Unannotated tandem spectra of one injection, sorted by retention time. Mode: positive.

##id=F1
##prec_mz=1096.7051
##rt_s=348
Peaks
134.0972;4
234.1808;2
252.1938;2
261.1566;3
445.2429;2
512.3457;7
513.3480;3
540.2836;2
540.3412;19
541.3449;8
557.3665;4
558.3723;5
562.3233;100
563.3273;12

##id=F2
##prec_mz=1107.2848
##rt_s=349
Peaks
562.3248;100
563.3281;49
564.3287;12
565.3330;2
565.9476;3
567.9475;3

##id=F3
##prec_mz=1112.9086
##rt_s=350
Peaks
189.0693;4
445.2432;5
493.9971;10
495.9962;4
529.9683;5
531.9771;14
532.9718;8
533.9603;3
534.0458;4
562.3239;100
563.3287;48
564.3287;12
565.3373;5
565.9517;13
566.9615;5
567.9517;24
568.8771;5
568.9622;4
569.9448;19
570.9564;3
571.9358;8
578.3094;4

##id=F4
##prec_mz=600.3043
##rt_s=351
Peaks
134.0954;6
196.1258;10
226.0810;16
227.0821;6
240.0996;6
258.1078;6
271.1434;12
280.0909;7
281.1018;9
293.1249;22
294.0879;5
294.1296;6
325.1836;5
326.1684;16
327.1769;7
369.2135;30
370.2172;10
458.2033;32
459.2053;11
496.2304;7
514.2322;19
600.3048;100

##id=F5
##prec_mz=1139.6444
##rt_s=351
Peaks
252.0857;3
304.1930;3
458.2127;2
541.3358;2
562.3273;18
563.3246;8
564.3251;3
578.3134;3
594.2888;3
600.3019;100
600.6099;3
601.3060;42
602.3144;8
603.3027;2

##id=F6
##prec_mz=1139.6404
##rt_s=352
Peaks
304.1952;3
306.1912;2
369.2108;3
496.2310;2
541.3444;2
562.3244;20
563.3260;7
564.3385;3
600.3032;100
601.3060;45
602.3105;12
1139.6294;2

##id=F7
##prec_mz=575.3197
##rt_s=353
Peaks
97.1017;4
119.0733;3
134.0960;74
135.0991;2
172.1090;3
204.1009;3
218.1172;13
276.1946;4
304.1892;100
305.1915;7
375.2260;3
436.2212;3

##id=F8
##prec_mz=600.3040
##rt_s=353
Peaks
134.0968;3
196.1295;3
211.1198;3
226.0827;7
271.1418;7
293.1245;16
307.1026;3
325.1866;2
326.1700;13
327.1769;2
352.1308;2
366.1409;2
367.1485;3
369.2136;8
458.2032;18
459.2071;8
496.2173;4
514.2307;9
515.2324;3
597.2900;2
598.2949;3
600.3033;100

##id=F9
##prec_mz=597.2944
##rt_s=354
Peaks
134.0963;14
211.1211;14
226.0822;16
240.0973;8
258.1068;10
271.1426;30
293.1239;43
297.1163;7
298.1792;9
307.1029;9
318.1472;9
326.1749;33
327.1732;11
369.2137;51
397.2085;20
458.2054;100
496.2211;15
497.2217;8
514.2288;47
515.2393;21
527.2441;7
597.2949;33

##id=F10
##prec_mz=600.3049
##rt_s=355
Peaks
134.0960;4
196.1290;4
226.0829;8
240.0980;3
271.1432;10
281.1043;3
283.1392;4
293.1248;22
294.1271;3
307.1028;4
325.1873;3
326.1717;17
327.1755;3
352.1261;3
367.1455;3
369.2139;15
458.2052;24
459.2089;5
496.2191;5
514.2298;8
515.2344;6
600.3044;100

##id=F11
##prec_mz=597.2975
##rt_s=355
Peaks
134.1000;10
196.1299;10
211.1234;10
226.0799;18
240.0978;9
271.1455;38
293.1269;75
297.1162;10
307.1062;14
325.1796;11
326.1716;53
368.1503;11
369.2147;54
370.2122;11
397.2089;9
458.2047;100
459.2041;12
496.2172;23
502.1938;13
514.1622;12
514.2305;36
597.2983;21

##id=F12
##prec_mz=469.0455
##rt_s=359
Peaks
188.0521;6
189.0600;4
237.0956;3
345.2013;6
357.0789;5
431.0699;100
432.0743;22
433.0675;64
433.9937;3
434.0734;15
435.0650;20
451.0758;7
466.9666;3
467.0473;29
467.2579;6
469.0460;52

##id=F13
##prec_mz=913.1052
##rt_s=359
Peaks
382.1123;2
431.0718;82
432.0719;21
433.0692;53
434.0723;10
435.0646;9
467.0482;85
468.0499;26
469.0457;100
470.0485;18
471.0428;25
473.0451;2

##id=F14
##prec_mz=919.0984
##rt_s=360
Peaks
240.2169;3
431.0718;37
432.0718;14
433.0689;86
433.1345;4
434.0714;19
435.0670;31
436.0659;13
438.0710;3
451.0873;3
451.5296;3
467.0453;27
468.0514;11
469.0454;100
470.0464;26
471.0405;61
472.0461;21
473.0422;7
474.0379;3
475.2382;5
562.3289;4
789.9926;5

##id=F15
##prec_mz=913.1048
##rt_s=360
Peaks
321.1044;2
431.0712;100
432.0734;26
433.0679;58
434.0717;11
435.0669;11
436.0693;2
466.3043;3
467.0489;75
468.0508;17
468.3117;2
469.0449;75
470.0469;17
471.0431;24
472.0457;3

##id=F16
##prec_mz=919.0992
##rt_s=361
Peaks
340.0993;4
398.0940;6
431.0715;50
432.0744;16
433.0095;5
433.0678;98
434.0708;34
435.0623;29
436.0685;19
437.0618;7
438.0646;5
454.2989;3
467.0486;22
468.0511;10
469.0440;100
470.0457;22
471.0426;62
472.0419;18
473.0385;24
474.0493;5
562.3273;5
833.9991;4

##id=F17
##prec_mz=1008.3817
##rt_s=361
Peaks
425.2196;3
463.2480;3
493.9959;5
550.3174;2
561.2268;2
562.3251;100
562.4557;2
562.5598;3
563.3260;34
564.3307;12
565.9629;3
567.9551;4
733.8049;3

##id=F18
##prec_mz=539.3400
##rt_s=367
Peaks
134.0971;12
135.1010;5
162.0665;4
205.1205;12
237.0697;4
273.1661;5
289.0840;4
289.1461;57
290.1517;11
291.1742;6
307.1559;100
308.1570;13
309.1882;6
310.1964;4
325.1688;9
348.1900;4
363.1481;9
512.2789;4
536.4256;8
536.9169;5
537.2365;4
537.4328;5

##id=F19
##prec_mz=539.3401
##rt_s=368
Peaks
134.0987;9
196.1678;6
205.1204;14
251.2023;6
289.1457;48
290.1487;6
293.1860;6
305.1419;6
307.1569;100
307.2220;6
308.1620;23
309.1890;8
325.1646;22
329.1776;8
512.3535;6
513.3486;6
536.4282;7
537.2400;6
537.4299;19

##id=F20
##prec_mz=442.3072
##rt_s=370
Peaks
103.0536;6
109.0953;4
112.0739;4
127.0301;14
128.0624;4
151.1111;5
156.0317;4
158.1073;4
163.0089;7
172.0900;4
173.0282;4
188.0521;100
189.0549;8
191.0041;7
192.1460;4
208.1137;5
226.9767;19
234.0775;4
258.0227;7
307.1629;11
424.2929;13
442.3070;6

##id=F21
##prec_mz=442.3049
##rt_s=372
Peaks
107.0870;6
112.0736;7
125.0170;6
127.0312;9
163.0055;7
165.0028;6
166.0712;6
173.0292;8
187.0294;5
188.0524;100
189.0338;8
189.0533;14
190.0509;6
190.9988;8
222.0429;6
226.9778;18
258.0164;16
278.2508;5
283.2036;5
424.3075;4
427.3155;6
442.3051;7

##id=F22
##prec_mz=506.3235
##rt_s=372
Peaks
238.1323;3
256.1697;2
488.3107;2
506.3227;100

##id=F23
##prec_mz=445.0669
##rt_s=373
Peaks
112.0761;2
122.9776;3
127.0317;4
150.0438;2
155.0274;2
163.0048;4
173.0283;6
188.0527;100
189.0532;9
190.0480;4
226.9767;7
228.9745;6
229.9724;3
258.0227;4
260.0151;3
278.2510;2
372.6631;2
445.0664;11

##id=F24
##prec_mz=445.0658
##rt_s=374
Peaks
115.0560;2
127.0312;7
130.0651;3
141.0774;3
155.0755;2
158.1057;3
163.0086;2
165.0017;3
173.0283;8
184.1266;2
186.0405;6
188.0521;100
189.0561;11
190.0515;4
208.1232;2
226.9790;8
228.9756;5
258.0197;5
260.0197;5
307.1615;2
386.1967;2
445.0641;8

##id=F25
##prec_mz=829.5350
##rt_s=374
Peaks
331.2216;3
332.2266;5
345.2686;2
366.2383;16
367.2408;3
426.1430;3
426.1797;2
426.2598;100
426.4651;2
427.2645;26
428.2628;4
731.4067;3

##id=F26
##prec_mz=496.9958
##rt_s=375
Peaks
122.9744;6
132.9728;10
136.0226;6
137.0287;14
139.0449;6
150.0367;77
151.0424;29
168.0330;33
170.0296;13
186.0127;62
187.0189;9
188.0094;18
221.9899;100
222.9914;12
223.9861;78
225.9828;8
253.0316;34
254.0356;8
255.0288;20
256.0280;6
494.9985;11
496.9965;40

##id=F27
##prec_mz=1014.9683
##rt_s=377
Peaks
387.0641;8
389.0666;7
409.0476;11
423.0455;12
424.0507;7
445.0268;11
446.0282;11
447.0276;17
448.0164;8
481.0034;28
482.0053;11
483.0030;33
483.9999;7
484.9943;12
486.9956;8
516.9810;52
517.9825;19
518.9761;100
519.9767;15
520.9731;59
521.9744;20
522.9670;10

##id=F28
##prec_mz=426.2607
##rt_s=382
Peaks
139.1116;10
145.0984;6
163.1458;6
166.1508;6
168.0601;4
169.0424;5
183.1162;6
186.0652;6
188.0644;10
189.1665;6
261.2194;7
323.2007;9
366.2376;8
382.7021;6
392.2377;6
394.2230;6
424.2719;9
426.2594;100

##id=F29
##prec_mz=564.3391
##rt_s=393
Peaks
134.0995;9
135.0979;6
156.0771;13
157.0823;5
157.1031;5
191.1063;5
202.0866;8
203.0881;10
236.2018;16
280.1357;8
301.1521;6
304.1858;42
305.1906;16
333.1729;6
349.1878;8
397.2802;7
440.2195;8
447.2607;23
448.2614;12
465.2657;11
562.3988;5
564.3386;100

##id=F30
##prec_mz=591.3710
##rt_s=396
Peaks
215.0627;2
276.2294;2
299.1853;6
307.2187;4
315.1620;100
316.1645;24
317.1696;5
317.1938;3
333.1728;63
334.1765;11
335.1675;4
356.1963;3
588.2516;4
589.2448;8

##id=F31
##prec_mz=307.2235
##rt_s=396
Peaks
207.1609;4
304.8465;3
305.2224;3
307.2218;100

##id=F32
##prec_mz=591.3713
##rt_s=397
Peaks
147.0788;3
148.0881;2
175.0720;3
218.0489;2
231.1386;2
299.1847;7
300.1871;4
307.2253;3
315.1623;100
316.1657;26
316.2073;2
317.1681;2
333.1732;52
334.1742;12
335.1754;3
335.2142;3
341.1063;5
385.1997;4
386.1996;3
587.2503;4
588.2520;8
589.2470;27

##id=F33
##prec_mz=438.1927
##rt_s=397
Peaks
125.0993;1
145.0631;1
147.0792;1
153.0860;1
159.1155;1
161.1323;1
208.0848;1
210.1583;1
277.2241;1
301.1956;1
316.1465;1
319.1624;1
403.2523;1
436.3511;1
438.1920;100

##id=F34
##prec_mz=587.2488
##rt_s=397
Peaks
147.0793;10
148.0834;3
161.0952;3
175.0742;15
176.0787;4
189.0925;5
213.1282;3
225.0383;3
231.1364;17
243.0152;3
271.1287;19
272.1306;3
315.1625;38
316.1671;3
333.1753;16
339.1073;12
355.1005;3
357.0939;4
385.1974;11
386.2022;5
585.1412;3
587.2482;100

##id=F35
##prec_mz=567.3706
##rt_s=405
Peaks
135.0771;7
141.0691;8
147.0793;13
179.0363;6
192.0299;9
219.0940;8
231.1405;14
292.6978;9
299.1852;5
315.0998;8
315.1631;100
316.1656;34
317.1897;6
333.1685;68
334.1776;9
362.1491;7
439.2617;8
465.2686;10
564.3317;22
565.3047;6

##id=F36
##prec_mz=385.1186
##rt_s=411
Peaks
97.0668;7
109.1025;4
119.0896;7
123.1197;6
125.0580;11
134.9614;6
138.0589;5
153.0510;4
154.0620;7
160.1202;4
167.0689;10
168.0778;13
181.0864;8
188.1094;4
195.0984;8
295.1184;5
323.1978;22
324.1959;11
383.1194;82
383.2199;20
383.2737;4
385.1186;100

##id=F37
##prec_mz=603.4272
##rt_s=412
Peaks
202.0422;8
311.2557;100
312.2557;84
313.2586;12
314.2691;6
315.1599;16
316.1556;6
327.2110;7
329.1956;6
333.1710;16
361.2089;7
387.1916;6
545.3444;5
603.4341;11

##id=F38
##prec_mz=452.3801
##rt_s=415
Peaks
130.9711;6
131.0023;5
149.0103;10
164.0448;4
164.1130;13
167.0201;9
173.1183;22
182.1234;31
191.1267;21
201.1348;9
210.1390;4
289.2034;5
307.2185;4
308.2451;100
308.7489;40
309.2474;7
327.2167;22
328.2177;6
345.2306;33
346.2343;6
361.2085;5
363.2391;4

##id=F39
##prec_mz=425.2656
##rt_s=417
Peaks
115.0979;5
139.1130;6
140.1084;8
155.1201;6
216.1769;5
231.1374;5
232.1323;5
260.2368;6
261.2107;4
278.2467;13
408.3052;4
425.2654;100

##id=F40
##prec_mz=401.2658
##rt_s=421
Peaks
133.1006;4
138.0896;4
156.9561;4
173.0938;4
182.0799;3
321.2384;14
322.2406;9
399.2329;4
399.3093;43
401.2650;100

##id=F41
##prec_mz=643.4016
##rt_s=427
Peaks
149.0031;10
247.1272;6
302.2458;9
309.1108;7
311.2523;17
321.2390;8
325.1996;17
341.1777;100
342.1800;36
343.2198;51
344.2231;7
345.1674;7
345.2383;6
347.2504;8
355.1364;9
357.1500;24
358.1547;7
359.1897;19
360.1884;8
365.2581;12
366.2752;9
383.2085;11

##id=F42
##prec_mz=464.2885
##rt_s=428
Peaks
105.0707;7
159.1193;6
193.1603;7
278.2626;7
279.2516;7
315.2556;5
341.1825;9
363.2126;7
406.3248;6
415.0318;6
428.3141;38
428.4168;8
444.3350;7
464.2862;100

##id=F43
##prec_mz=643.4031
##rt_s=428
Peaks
218.1930;9
263.0927;9
268.1884;9
311.2548;15
312.2573;28
321.2442;7
324.1989;7
325.1942;11
341.1778;36
341.2481;6
342.1838;23
343.2216;100
344.2232;21
345.1793;6
347.2578;8
353.1693;7
357.1505;29
359.1911;15
361.1887;12
365.2603;7
640.3307;8
641.3743;13

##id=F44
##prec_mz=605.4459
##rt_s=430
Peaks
98.0989;7
131.0030;7
134.0982;7
164.1111;14
182.1242;7
210.1322;14
253.1939;6
267.2076;8
305.2432;7
308.7408;10
311.2546;20
315.1705;8
317.2043;12
321.2377;100
325.2706;11
330.1145;7
341.1769;6
342.1406;7
345.2233;8
441.3419;7
603.4115;6
605.4479;10

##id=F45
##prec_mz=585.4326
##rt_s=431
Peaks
133.0992;11
163.1125;7
168.0814;8
225.1503;5
249.1630;7
308.7478;15
311.2498;5
321.2399;20
585.4318;100

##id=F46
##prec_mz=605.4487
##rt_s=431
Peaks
107.0853;8
123.1137;8
173.1218;9
175.1474;8
181.1312;8
271.1656;8
308.2467;11
308.7513;10
309.2379;8
311.2507;17
314.2695;8
318.1827;5
321.2402;100
323.1889;7
327.2196;9
335.1862;9
337.2701;16
345.2277;6
605.4500;12

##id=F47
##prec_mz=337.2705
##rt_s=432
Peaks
91.0546;5
221.1061;4
335.1871;12
337.2698;100

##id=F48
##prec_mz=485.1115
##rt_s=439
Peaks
117.0563;5
123.0277;5
167.0536;4
223.0660;6
224.0638;5
225.0430;7
226.0435;9
227.0345;7
229.0272;4
283.0526;4
299.0704;7
300.0663;5
301.0611;8
355.0692;3
373.1024;4
483.3500;4
485.1114;100

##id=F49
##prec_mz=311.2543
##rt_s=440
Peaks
112.0246;21
113.0301;18
124.0244;14
131.0747;13
136.0272;15
137.0275;22
138.0344;19
150.0363;14
151.0444;13
159.0234;16
163.0410;13
164.0503;23
171.0948;11
177.0603;14
178.0673;41
179.0753;28
180.0604;11
202.0665;15
268.0743;26
309.1255;100
311.2580;40

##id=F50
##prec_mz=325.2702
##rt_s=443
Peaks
139.1092;5
157.0182;6
239.0330;5
304.2157;5
323.2390;4
325.2711;100

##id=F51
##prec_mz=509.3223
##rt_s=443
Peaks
109.1077;7
133.0878;6
137.1339;10
171.1444;7
175.0374;6
219.2104;14
220.2156;7
237.2188;17
255.2337;6
314.1849;6
329.1664;7
359.7783;7
369.2721;9
429.3099;6
473.4286;8
491.4348;7
509.3202;100

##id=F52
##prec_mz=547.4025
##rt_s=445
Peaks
149.0968;4
181.1261;5
293.1799;27
295.2092;3
303.1403;5
311.1884;88
312.1902;11
329.1345;7
329.1988;100
330.2029;17
331.2010;7
331.2270;7
352.2172;4
405.2066;7
476.2192;4
501.2222;4
545.3070;3
547.4036;18

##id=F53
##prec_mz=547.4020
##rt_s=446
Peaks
157.0208;6
187.1548;6
277.1942;6
293.1794;25
294.1775;10
311.1877;93
312.1888;15
323.0934;6
329.1331;4
329.1996;100
330.1998;16
331.2390;5
347.2008;5
432.2118;7
485.1895;6
514.3682;6
530.2241;6
545.2990;7
547.4014;25

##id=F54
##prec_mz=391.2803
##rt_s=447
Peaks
309.1487;5
327.1506;5
391.2806;100

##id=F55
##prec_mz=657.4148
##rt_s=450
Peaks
150.0967;5
165.1307;5
223.0488;4
240.1491;5
256.2588;3
325.2701;100
326.2745;19
327.2709;3
328.2599;6
329.2578;5
350.2518;5
353.2652;48
354.2694;9
356.2635;4
359.1640;4
655.2703;5
657.4108;4

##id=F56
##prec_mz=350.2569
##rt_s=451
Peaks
109.0994;13
123.1006;11
137.1349;7
239.2344;32
240.2373;12
276.2680;11
313.2721;100
314.2773;41
315.2625;7
331.2862;28
332.2829;17
348.2124;10

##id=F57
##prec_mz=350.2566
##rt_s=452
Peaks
109.0953;30
239.2341;65
307.1163;30
313.2200;22
313.2723;100
314.2739;27
327.1599;32
329.2456;33
331.2179;33
331.2797;35
332.2849;38

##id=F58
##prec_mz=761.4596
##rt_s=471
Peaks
133.1016;3
273.1982;3
353.2120;5
371.2176;4
375.2185;3
478.3344;4
481.3641;40
482.3658;17
483.3814;4
489.2626;3
503.2723;12
504.2023;3
504.2735;3
517.2853;3
560.2980;3
560.3458;13
561.3491;4
701.4388;100
702.4392;47
703.4468;8
759.4340;4
761.4595;75

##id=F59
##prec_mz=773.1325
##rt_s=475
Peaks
259.1321;5
267.0869;7
355.1328;7
368.9344;5
393.1889;20
593.0826;8
595.0853;11
597.0767;14
619.0651;5
621.0641;21
622.0740;11
623.0660;18
637.0753;5
753.1208;46
754.1297;14
755.1206;73
756.1234;30
757.1179;26
758.1240;7
759.4802;6
771.1362;53
773.1328;100

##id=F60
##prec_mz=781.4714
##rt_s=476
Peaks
109.0988;4
242.1607;5
255.0856;5
315.0778;4
369.2507;12
370.2546;6
435.2108;28
436.2124;5
599.0793;4
781.4727;100

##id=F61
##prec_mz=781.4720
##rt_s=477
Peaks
122.0613;2
176.0113;3
185.0980;2
217.0841;2
218.1465;2
226.9031;3
242.1497;7
243.1616;2
250.1436;3
329.2137;3
369.2473;18
370.2575;5
387.2462;3
403.2378;2
434.1993;2
435.2090;31
436.2116;7
438.2260;2
762.4967;4
778.3431;2
781.4710;100

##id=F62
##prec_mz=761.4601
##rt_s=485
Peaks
199.1485;4
231.1315;5
232.1664;5
267.1701;5
339.2823;4
353.2147;5
354.2168;9
371.2161;9
394.3003;5
412.2725;4
445.3291;5
446.2845;5
503.2757;21
517.2976;4
560.3479;16
561.2657;4
561.3555;5
562.3566;4
701.4397;81
702.4397;48
703.4446;16
761.4601;100

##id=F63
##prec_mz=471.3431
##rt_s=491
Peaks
212.0683;4
455.2346;3
469.3165;4
471.3427;100

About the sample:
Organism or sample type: Alcyonacea (coral)
Mass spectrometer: maXis 4G
Preparation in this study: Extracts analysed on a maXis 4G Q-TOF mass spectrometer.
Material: coral extract
Method: maXis 4G, LC-MS/MS
Study: SIO coral
Accession: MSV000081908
